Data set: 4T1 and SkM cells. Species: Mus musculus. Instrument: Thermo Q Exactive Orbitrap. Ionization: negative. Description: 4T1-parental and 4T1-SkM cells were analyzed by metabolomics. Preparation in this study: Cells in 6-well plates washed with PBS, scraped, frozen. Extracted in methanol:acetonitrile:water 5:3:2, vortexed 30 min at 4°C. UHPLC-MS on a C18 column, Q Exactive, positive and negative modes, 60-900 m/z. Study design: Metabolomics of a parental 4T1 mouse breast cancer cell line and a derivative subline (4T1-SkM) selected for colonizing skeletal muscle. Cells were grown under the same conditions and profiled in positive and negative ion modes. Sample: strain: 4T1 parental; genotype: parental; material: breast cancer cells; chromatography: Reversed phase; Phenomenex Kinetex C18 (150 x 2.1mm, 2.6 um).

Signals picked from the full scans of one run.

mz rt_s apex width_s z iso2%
327.273 123 2.3e3 3 - -
475.198 124 2.4e4 4 1 -
243.196 124 2.3e4 2 - -
223.134 124 1.9e4 2 - -
313.239 124 1.3e4 2 - -
227.165 124 9.4e4 2 1 -
207.139 124 1.1e4 2 - -
441.162 124 2.8e3 5 - -
371.244 125 1.4e4 2 - -
191.107 125 1.3e4 2 - -
465.169 125 5.4e3 3 - -
196.024 125 2.8e3 5 - -
461.209 125 8.2e4 2 - -
887.423 125 2.5e4 3 - -
169.123 125 1.2e4 4 - -
521.396 125 6.4e3 3 - -
863.380 125 6.1e3 3 - -
428.185 125 1.9e3 5 - -
487.419 126 6.8e4 2 1 -
211.133 126 5.1e4 3 - -
225.110 126 2.3e4 2 - -
255.197 126 1.6e4 2 - -
248.080 126 1.5e4 3 - -
219.139 126 4.6e3 3 - -
248.960 126 3.8e3 3 - -
385.172 126 3.2e3 2 - -
194.082 126 4.1e4 3 - -
253.181 126 3.8e3 3 - -
373.241 126 2.3e3 4 - -
382.263 127 3.4e3 7 - -
521.171 127 2.7e4 2 - -
413.196 127 8.7e3 2 - -
327.218 127 3.3e3 5 - -
217.854 127 3.2e3 3 - -
225.149 128 2.4e4 3 - -
281.212 128 1.0e4 2 - -
755.426 128 2.8e3 6 - -
313.079 128 6.8e4 2 - -
257.176 128 4.9e4 2 - -
315.254 128 6.5e3 5 - -
